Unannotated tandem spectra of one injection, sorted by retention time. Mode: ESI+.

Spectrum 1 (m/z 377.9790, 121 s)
+, 0-10%: [121.0283	146.0605	187.9823	274.9925	288.9763	293.0033	294.9421	299.9999]
++, 10-30%: [307.0193	320.9994	333.9872]
++++, 70-100%: [289.0085]

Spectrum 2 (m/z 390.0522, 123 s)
+, 0-10%: [263.0424	277.0220	277.0587	280.0038	289.0573	303.0405	323.0466	331.0152]
++, 10-30%: [321.0276]
+++, 30-70%: [349.0251]
++++, 70-100%: [367.0360]

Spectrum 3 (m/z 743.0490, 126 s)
+, 0-10%: [94.0594	270.1389	277.0589	321.0300	698.9676]
++, 10-30%: [743.0478]
+++, 30-70%: [349.0256]
++++, 70-100%: [367.0358]

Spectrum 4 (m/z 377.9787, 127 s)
+, 0-10%: [179.1879	249.8565	293.0022	301.0106	332.9800]
++, 10-30%: [307.0193	320.9989	333.9878]
++++, 70-100%: [289.0087]

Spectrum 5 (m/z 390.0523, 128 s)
+, 0-10%: [263.0423	280.0035	282.0191	289.0576	303.0415	323.0462	331.0142]
++, 10-30%: [321.0268]
+++, 30-70%: [349.0252]
++++, 70-100%: [367.0358]

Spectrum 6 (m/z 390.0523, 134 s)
+, 0-10%: [263.0422	280.0037	282.0186	289.0581	303.0411	323.0465	331.0144]
++, 10-30%: [321.0276]
+++, 30-70%: [349.0252]
++++, 70-100%: [367.0359]

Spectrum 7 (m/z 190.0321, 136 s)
+, 0-10%: [163.0208]
++, 10-30%: [120.0444]
++++, 70-100%: [190.0320]

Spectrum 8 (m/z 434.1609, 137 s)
+, 0-10%: [200.8456	235.9418	241.8425	333.1141	365.2770	387.1342	403.1147]
++, 10-30%: [281.1142	297.0908]
+++, 30-70%: [124.0368	416.1493]
++++, 70-100%: [299.1241	315.1014	434.1595]

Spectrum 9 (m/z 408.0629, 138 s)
+, 0-10%: [136.0426	153.0707	263.0425	280.0027	289.0576	303.0365	321.0273]
++, 10-30%: [102.0550]
+++, 30-70%: [349.0255]
++++, 70-100%: [367.0359]

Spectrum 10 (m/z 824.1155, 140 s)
+, 0-10%: [100.0214	321.0270	486.0747]
++, 10-30%: [146.0270	176.0706	189.0690	208.0426	325.0670	397.0615	613.1197]
+++, 30-70%: [128.0527	349.0254	441.0515]
++++, 70-100%: [367.0360]

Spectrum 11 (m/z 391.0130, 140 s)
+, 0-10%: [149.0233	281.0062	290.0608	304.0397	322.0309	349.0260	367.0360]
++, 10-30%: [350.0284	368.0386]
++++, 70-100%: [391.0134]

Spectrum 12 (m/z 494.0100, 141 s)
+, 0-10%: [283.0502	289.0573	303.0371	321.0300	418.9958	420.0042	452.9856	469.0017]
++, 10-30%: [349.0244	367.0364]
+++, 30-70%: [470.9946]
++++, 70-100%: [489.0049]

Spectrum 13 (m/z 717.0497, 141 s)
+, 0-10%: [263.0428	280.0032	289.0579	303.0420	316.0456	717.0507]
++, 10-30%: [321.0276]
+++, 30-70%: [349.0253]
++++, 70-100%: [367.0359]

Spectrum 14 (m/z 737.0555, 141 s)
+, 0-10%: [289.0579	303.0408	321.0267	369.0310]
++, 10-30%: [717.0492]
+++, 30-70%: [349.0252]
++++, 70-100%: [367.0360]

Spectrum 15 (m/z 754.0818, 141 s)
+, 0-10%: [321.0301]
++, 10-30%: [369.0319	717.0504]
+++, 30-70%: [349.0254]
++++, 70-100%: [367.0358]

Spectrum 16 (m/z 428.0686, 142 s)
+, 0-10%: [102.0548	321.0275]
++, 10-30%: [369.0316]
+++, 30-70%: [349.0254]
++++, 70-100%: [367.0359]

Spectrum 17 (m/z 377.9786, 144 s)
+, 0-10%: [191.9749	274.9926	288.9765	293.0051	300.0023	301.0092	330.0309]
++, 10-30%: [307.0186	320.9992	333.9894]
++++, 70-100%: [289.0087]

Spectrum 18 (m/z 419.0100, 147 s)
+, 0-10%: [146.0594	274.9936	293.0044	300.0013	301.0087]
++, 10-30%: [307.0189	320.9984]
++++, 70-100%: [289.0088	333.9886]

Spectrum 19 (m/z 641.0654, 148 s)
+++, 30-70%: [277.0457]
++++, 70-100%: [219.9884	321.0357]

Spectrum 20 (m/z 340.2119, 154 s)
+, 0-10%: [195.1171]
++, 10-30%: [99.0438	197.0965	213.1277	223.0251	241.1221	251.1061	278.0489	322.1096]
+++, 30-70%: [219.9879	322.0393]
++++, 70-100%: [131.0854	159.0803	220.9914]

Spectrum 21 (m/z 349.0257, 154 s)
+, 0-10%: [206.0272	263.0417	277.0580	281.0534	282.0186	323.0461	331.0137]
++, 10-30%: [280.0029	289.0575	303.0381	305.0413]
+++, 30-70%: [100.0216	321.0277]
++++, 70-100%: [349.0254]

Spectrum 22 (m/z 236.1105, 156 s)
+, 0-10%: [99.0439	100.0474	117.0548	120.0522]
++, 10-30%: [101.0596	102.0630]
++++, 70-100%: [159.0651]

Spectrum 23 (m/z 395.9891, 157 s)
+, 0-10%: [111.8751	134.0266	147.0270	159.1374	293.0040	300.0010	301.0082	350.0284]
++, 10-30%: [307.0196	320.9985	368.0393]
+++, 30-70%: [333.9885]
++++, 70-100%: [289.0086]

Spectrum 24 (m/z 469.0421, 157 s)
+, 0-10%: [146.0600	274.9924	276.9303	293.0041	294.9409	300.0012	301.0088	307.0194	352.0004]
++, 10-30%: [320.9977	377.9793	395.9897]
++++, 70-100%: [289.0089	333.9889]

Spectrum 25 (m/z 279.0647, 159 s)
+, 0-10%: [88.0215	100.0215	102.0173	120.0443	125.0296	127.0249	160.0049	178.0322	190.0320]
++, 10-30%: [191.0399	192.0477]
++++, 70-100%: [222.0042]

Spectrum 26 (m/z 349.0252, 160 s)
+, 0-10%: [236.0309	238.0104	277.0213	279.0378	282.0186	283.9986	306.0043	316.0470]
++, 10-30%: [263.0421	280.0036	289.0586	303.0371]
+++, 30-70%: [321.0271]
++++, 70-100%: [349.0259]

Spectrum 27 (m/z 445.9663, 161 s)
+, 0-10%: [299.9373]
++, 10-30%: [445.9652]
+++, 30-70%: [231.9430]
++++, 70-100%: [168.0089]

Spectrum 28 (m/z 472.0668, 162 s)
+, 0-10%: [90.0371	134.0265	219.9890	287.0481	321.0366	336.9889	337.0319	339.0456	392.4118	472.0657]
++, 10-30%: [223.0569	305.0573]
+++, 30-70%: [222.0224]
++++, 70-100%: [136.0426]

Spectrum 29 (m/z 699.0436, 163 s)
+, 0-10%: [229.0168	316.9236	400.9185	461.2729]
++, 10-30%: [390.9599]
+++, 30-70%: [168.0087	400.9681]
++++, 70-100%: [492.0078]

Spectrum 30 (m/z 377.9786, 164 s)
+, 0-10%: [82.0652	146.0600	187.9821	274.9929	293.0032	300.0002	301.0085	330.0356]
++, 10-30%: [307.0190	320.9988	333.9886]
++++, 70-100%: [289.0087]

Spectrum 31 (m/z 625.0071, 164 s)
+, 0-10%: [203.9479	213.9558	271.9434	304.9410	367.9882	373.9809]
++, 10-30%: [200.0138	606.9965]
+++, 30-70%: [229.0166]
++++, 70-100%: [168.0088	400.9684	417.9712]

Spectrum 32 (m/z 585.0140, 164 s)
+, 0-10%: [206.0269	274.9934	277.9383	293.0035	294.9409	295.9490	298.9923	300.0009	320.9990]
++, 10-30%: [301.0083	307.0190]
+++, 30-70%: [333.9886]
++++, 70-100%: [289.0087	378.9865]

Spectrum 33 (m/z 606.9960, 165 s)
+, 0-10%: [367.9887	461.9776	606.9942]
++, 10-30%: [168.0088	200.0137]
+++, 30-70%: [229.0166]
++++, 70-100%: [400.9684]

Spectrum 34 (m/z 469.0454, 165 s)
+, 0-10%: [208.0423	274.9937	278.9617	279.9700	293.0030	300.0004	301.0085	351.9990]
++, 10-30%: [307.0193	320.9991	377.9787	395.9891]
++++, 70-100%: [289.0086	333.9886]

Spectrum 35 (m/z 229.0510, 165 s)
+, 0-10%: [91.0011	123.0523	179.0350	180.0276	193.0301	209.0460]
++, 10-30%: [120.0443]
+++, 30-70%: [121.0477	181.0308	229.0518]
++++, 70-100%: [211.0411]

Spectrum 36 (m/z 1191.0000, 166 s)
+, 0-10%: [97.8897	181.0732	200.0133	206.2350	227.7382	372.3439	412.1936	525.4341	766.3922	797.5129]
++, 10-30%: [168.0090	607.0009]
+++, 30-70%: [229.0169]
++++, 70-100%: [400.9685]

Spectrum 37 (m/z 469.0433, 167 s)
+, 0-10%: [274.9923	278.9634	279.9669	293.0039	294.9412	300.0009	301.0093	351.9992]
++, 10-30%: [307.0186	320.9991	377.9783	395.9894]
++++, 70-100%: [289.0087	333.9887]

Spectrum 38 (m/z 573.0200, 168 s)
+, 0-10%: [274.9926	276.9308	288.9760	300.0029	301.0090	377.9787	395.9882]
++, 10-30%: [178.0318	293.0051	294.9417	307.0190	320.9980]
++++, 70-100%: [289.0086	333.9886]

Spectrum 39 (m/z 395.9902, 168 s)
+, 0-10%: [183.1165	274.9931	293.0037	300.0009	350.0284	367.0347]
++, 10-30%: [307.0188	320.9987	368.0384]
+++, 30-70%: [102.0549	333.9886]
++++, 70-100%: [289.0086]

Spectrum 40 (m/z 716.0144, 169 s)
++, 10-30%: [146.0269	294.9413	321.0358	392.9659	552.9709	596.9583]
+++, 30-70%: [275.0308	307.9491	325.0674	330.9659	333.9887	348.9757]
++++, 70-100%: [289.0086	374.9561]

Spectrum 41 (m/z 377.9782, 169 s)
+, 0-10%: [102.0549	146.0600	173.9663	187.9825	274.9929	293.0028	299.9998	301.0087	330.0342]
++, 10-30%: [307.0189	320.9984	333.9887]
++++, 70-100%: [289.0086]

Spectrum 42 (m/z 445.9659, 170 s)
+, 0-10%: [241.9506	299.9387	304.9402]
++, 10-30%: [231.9427	445.9659]
++++, 70-100%: [168.0088]

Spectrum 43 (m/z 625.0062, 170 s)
+, 0-10%: [203.9483	213.9562	271.9440	304.9424]
++, 10-30%: [200.0135	606.9982]
+++, 30-70%: [229.0166	417.9711]
++++, 70-100%: [168.0089	400.9684]

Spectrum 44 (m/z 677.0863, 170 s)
+, 0-10%: [339.0472]
++, 10-30%: [222.0217	277.0469]
+++, 30-70%: [219.9885]
++++, 70-100%: [321.0356]

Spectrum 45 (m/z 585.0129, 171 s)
+, 0-10%: [206.0257	274.9927	277.9375	288.9762	293.0037	295.9500	300.0013]
++, 10-30%: [294.9395	301.0082	307.0187	320.9982]
+++, 30-70%: [333.9885]
++++, 70-100%: [289.0086	378.9866]

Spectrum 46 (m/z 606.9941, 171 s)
+, 0-10%: [367.9898	461.9730	606.9955]
++, 10-30%: [168.0088	200.0135]
+++, 30-70%: [229.0165]
++++, 70-100%: [400.9684]

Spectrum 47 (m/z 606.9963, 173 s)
+, 0-10%: [228.9948	606.9948]
++, 10-30%: [168.0089	200.0137]
+++, 30-70%: [229.0166]
++++, 70-100%: [400.9684]

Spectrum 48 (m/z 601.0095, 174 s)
+, 0-10%: [206.0271	274.9930	293.0038	300.0011	301.0090	377.9784	395.9875]
++, 10-30%: [276.9311	294.9414	307.0187	320.9992	481.9481]
++++, 70-100%: [289.0086	333.9889]

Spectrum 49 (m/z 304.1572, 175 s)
+, 0-10%: [97.0106	102.0546	146.0269	151.0574	244.1364	258.1512	272.1306]
++, 10-30%: [93.0698	135.0803	168.1379	169.0680]
+++, 30-70%: [200.1642	273.1152]
++++, 70-100%: [304.1605]

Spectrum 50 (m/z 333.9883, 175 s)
+, 0-10%: [146.0599	205.1013	207.1170	293.0033	294.9414	300.0008	301.0090]
++, 10-30%: [181.1010	223.1113	241.1222	307.0183	320.9993]
+++, 30-70%: [333.9890]
++++, 70-100%: [289.0086]

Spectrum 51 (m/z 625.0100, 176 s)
+, 0-10%: [304.9397	401.9740	402.9637	443.8798	607.0029]
++, 10-30%: [200.0139	229.0163]
++++, 70-100%: [168.0089	400.9683	417.9714]

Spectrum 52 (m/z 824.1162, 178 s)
+, 0-10%: [100.0211	206.0274	321.0286	486.0741	613.1094	691.0968]
++, 10-30%: [146.0271	189.0691	325.0685	397.0615]
+++, 30-70%: [128.0528	349.0247	441.0501]
++++, 70-100%: [367.0363]

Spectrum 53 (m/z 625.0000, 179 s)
+, 0-10%: [195.1074	219.2559	312.2788	402.9660]
++, 10-30%: [200.0139	606.9991]
+++, 30-70%: [229.0165	417.9716]
++++, 70-100%: [168.0087	400.9683]

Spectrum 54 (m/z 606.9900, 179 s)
+, 0-10%: [606.9942]
++, 10-30%: [168.0088	200.0139]
+++, 30-70%: [229.0167]
++++, 70-100%: [400.9686]

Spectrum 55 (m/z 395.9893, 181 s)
+, 0-10%: [102.0173	134.0270	146.0600	293.0015	299.9084	304.0395	355.3580]
++, 10-30%: [100.0216	307.0189	320.9990	350.0276]
+++, 30-70%: [333.9887	368.0385]
++++, 70-100%: [289.0088]

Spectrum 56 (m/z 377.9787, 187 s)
+, 0-10%: [146.0596	187.9822	293.0024	301.0094	332.9807]
++, 10-30%: [307.0190	320.9989	333.9884]
++++, 70-100%: [289.0087]

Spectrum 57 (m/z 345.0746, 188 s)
++, 10-30%: [174.0384	210.0370]
+++, 30-70%: [148.0224	172.0426	174.0547	176.0709	208.0427	309.0897	311.0875	345.0754]
++++, 70-100%: [121.0283	146.0269	189.0691	191.0639]

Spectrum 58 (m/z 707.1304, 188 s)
+, 0-10%: [230.0246	231.1128	253.0946	265.1005	287.0812	321.0705]
++, 10-30%: [111.0916	121.0735	133.0735	143.0103	227.0790	264.0119]
++++, 70-100%: [241.0946	365.0599]

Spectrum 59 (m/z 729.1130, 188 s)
+, 0-10%: [78.9590	221.0331	263.0761	309.0641	341.0542	353.0540	369.0304]
++, 10-30%: [148.9644	233.0329	267.0206]
++++, 70-100%: [387.0418]

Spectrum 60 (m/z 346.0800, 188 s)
+++, 30-70%: [122.0316	147.0305	175.0582	177.0741	346.0780]
++++, 70-100%: [121.0283	146.0269	148.0224	189.0692	190.0724	191.0641	192.0676	310.0926	312.0898]

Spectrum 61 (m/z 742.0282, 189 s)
+, 0-10%: [111.0919	367.9892	418.9767]
++, 10-30%: [168.0088]
+++, 30-70%: [433.9480]
++++, 70-100%: [400.9685]

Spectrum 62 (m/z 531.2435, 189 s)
+, 0-10%: [76.0644	87.0753	103.9486	122.9515	131.0851	132.0916	145.1010]
++, 10-30%: [153.0409	209.1334	227.1429	245.1546]
+++, 30-70%: [143.0853]
++++, 70-100%: [287.0981]

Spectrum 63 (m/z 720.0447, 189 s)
++, 10-30%: [111.0916	128.0526	145.0793	176.0707	265.1002	294.9407	307.0197	320.9987]
+++, 30-70%: [208.0427	309.0899	333.9885]
++++, 70-100%: [146.0270	189.0690	289.0088]

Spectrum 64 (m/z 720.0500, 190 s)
+, 0-10%: [102.0371	320.9984]
++, 10-30%: [111.0914	128.0529	174.0544	176.0706	208.0427	307.0197	325.0665]
+++, 30-70%: [309.0896]
++++, 70-100%: [146.0268	189.0692	289.0089	333.9889]

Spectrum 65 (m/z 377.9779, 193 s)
+, 0-10%: [146.0598	173.9675	276.9270	293.0043	294.9376	301.0090	377.9725]
++, 10-30%: [307.0190	320.9987	333.9888]
++++, 70-100%: [289.0086]

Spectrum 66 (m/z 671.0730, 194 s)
+, 0-10%: [128.0527	277.9609]
++, 10-30%: [245.0742	245.9810	267.0559	321.0263	323.0515	345.0353	347.0307	360.9982	365.0218	671.0691]
++++, 70-100%: [349.0253	367.0360]

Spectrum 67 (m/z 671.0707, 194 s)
+, 0-10%: [100.0214	219.0588	243.9858	245.0747	245.9820	323.0494	345.0341]
++, 10-30%: [128.0525	321.0258	347.0304	365.0209	671.0675]
+++, 30-70%: [349.0254]
++++, 70-100%: [367.0361]

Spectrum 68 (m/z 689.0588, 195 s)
+, 0-10%: [267.0558]
++, 10-30%: [148.9642	265.9676]
++++, 70-100%: [367.0154]

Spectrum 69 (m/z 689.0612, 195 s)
+, 0-10%: [267.0558]
++, 10-30%: [148.9642	265.9677]
++++, 70-100%: [367.0154]

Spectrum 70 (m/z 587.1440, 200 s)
+, 0-10%: [200.0936	247.0897	587.1455]
++, 10-30%: [197.1069	212.0938	213.1017	245.0739]
++++, 70-100%: [199.0863	214.1098]

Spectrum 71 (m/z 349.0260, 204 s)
+, 0-10%: [128.0145	244.0041	261.0267	263.0429	282.0190	298.0135	316.0430]
++, 10-30%: [277.0577	280.0030	289.0578	303.0354	331.0152]
+++, 30-70%: [321.0272]
++++, 70-100%: [349.0249]

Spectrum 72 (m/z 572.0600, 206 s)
+, 0-10%: [84.9239	100.0214	114.9017	119.0438	263.0422	289.0580	303.0376	382.4248	554.0446	572.0574]
++, 10-30%: [321.0316]
++++, 70-100%: [349.0255	367.0360]

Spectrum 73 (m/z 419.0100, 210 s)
+, 0-10%: [274.9932	293.0034	294.9405	300.0003	301.0079	330.0361	351.9994]
++, 10-30%: [307.0193	320.9984]
+++, 30-70%: [333.9887]
++++, 70-100%: [289.0087]

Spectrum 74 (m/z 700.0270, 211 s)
++, 10-30%: [102.0371	219.0581	222.0041	247.0896	298.9926	323.0530	331.9710]
+++, 30-70%: [146.0269	245.0741	293.9334	376.9700	497.9278]
++++, 70-100%: [289.0089	333.9885]

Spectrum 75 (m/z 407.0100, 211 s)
+, 0-10%: [275.0155	291.9762	309.9870]
++, 10-30%: [259.9502]
+++, 30-70%: [295.9716	360.9986	379.0091]
++++, 70-100%: [277.9612]

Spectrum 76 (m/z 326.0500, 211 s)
+, 0-10%: [82.0652	121.0477]
++, 10-30%: [90.0371	100.0214	120.0443	146.0269	147.0305	172.0426	173.0460	190.0319	193.0508]
+++, 30-70%: [129.0563	191.0351]
++++, 70-100%: [128.0527]

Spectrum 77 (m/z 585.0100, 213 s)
+, 0-10%: [206.0274	274.9933	277.9377	293.0051	294.9417	295.9505	298.9923	300.0013	320.9992]
++, 10-30%: [301.0084	307.0183]
+++, 30-70%: [333.9890]
++++, 70-100%: [289.0085	378.9865]

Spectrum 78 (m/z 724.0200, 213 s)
+, 0-10%: [190.0321	622.9756]
++, 10-30%: [168.0085	433.9485]
++++, 70-100%: [400.9685]

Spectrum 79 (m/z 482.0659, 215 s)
+, 0-10%: [128.9825	194.0268	215.0398]
++, 10-30%: [288.0379]
+++, 30-70%: [248.0194]
++++, 70-100%: [289.0457]

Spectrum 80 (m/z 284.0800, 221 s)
++, 10-30%: [102.0371	103.0407	104.0329	129.0563	130.0486	131.0521	164.0360	165.0396	190.0316	192.0266]
+++, 30-70%: [128.0527	191.0351	193.0307]
++++, 70-100%: [284.0762]

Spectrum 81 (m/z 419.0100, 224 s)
+, 0-10%: [274.9931	293.0032	294.9420	300.0007	301.0093	330.0351]
++, 10-30%: [307.0190	320.9987]
+++, 30-70%: [333.9887]
++++, 70-100%: [289.0087]

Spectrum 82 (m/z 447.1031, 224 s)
++, 10-30%: [137.0056	139.0012	278.0294	415.0786]
+++, 30-70%: [205.0429	206.0458	207.0378	209.0462	210.0371	211.0413	397.0674	429.0948	447.1002]
++++, 70-100%: [208.0423]

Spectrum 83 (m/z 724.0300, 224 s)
+, 0-10%: [102.0371	124.0189	190.0323	328.9476	367.9899	418.9782	622.9767]
++, 10-30%: [168.0089	433.9486]
++++, 70-100%: [400.9684]

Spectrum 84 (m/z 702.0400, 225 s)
++, 10-30%: [102.0371	128.0527	219.0586	223.0118	307.0189	320.9984	377.9785]
+++, 30-70%: [146.0269	190.0318	325.0670	378.9863]
++++, 70-100%: [247.0897	289.0086	333.9885]

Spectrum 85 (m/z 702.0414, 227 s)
++, 10-30%: [102.0371	128.0527	191.0397	219.0585	223.0118	307.0189	377.9784	378.9864]
+++, 30-70%: [146.0269	190.0318	325.0670]
++++, 70-100%: [247.0896	289.0086	333.9885]

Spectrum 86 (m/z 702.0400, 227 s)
++, 10-30%: [102.0371	128.0527	191.0398	219.0586	223.0118	307.0189	320.9987	378.9864]
+++, 30-70%: [146.0269	190.0319	325.0670]
++++, 70-100%: [247.0896	289.0086	333.9885]

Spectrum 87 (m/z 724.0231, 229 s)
+, 0-10%: [102.0372	124.0189	190.0316	367.9865	622.9721]
++, 10-30%: [168.0089	433.9479]
++++, 70-100%: [400.9685]

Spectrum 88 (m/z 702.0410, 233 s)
++, 10-30%: [102.0370	128.0527	191.0394	219.0581	307.0195	320.9986	377.9778	378.9873]
+++, 30-70%: [190.0319]
++++, 70-100%: [146.0269	247.0896	289.0087	325.0672	333.9885]

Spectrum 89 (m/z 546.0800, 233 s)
+, 0-10%: [90.0375	178.0320	240.0146	323.0516]
++, 10-30%: [137.0054	365.0413]
+++, 30-70%: [136.0426]
++++, 70-100%: [206.0269]

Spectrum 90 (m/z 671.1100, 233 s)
+, 0-10%: [125.0244	178.0316	190.0322	208.0423	269.0709	367.0365]
++, 10-30%: [217.0436	246.0019	464.1219	536.0199]
++++, 70-100%: [347.0492]

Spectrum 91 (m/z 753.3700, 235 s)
+, 0-10%: [102.0550	178.2159	211.0433	237.0582	260.9886	306.1900	369.0330	370.2046	724.2559]
++, 10-30%: [134.0270	283.0637	338.1785]
++++, 70-100%: [384.1837]

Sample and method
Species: Pseudomonas
MS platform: Q Exactive
Preparation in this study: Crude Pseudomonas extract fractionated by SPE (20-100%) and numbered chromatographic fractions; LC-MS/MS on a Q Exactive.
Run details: fraction: 5
Dataset: Fractions Pseudomonas
Tags: Bioactivity guided fractionation
Repository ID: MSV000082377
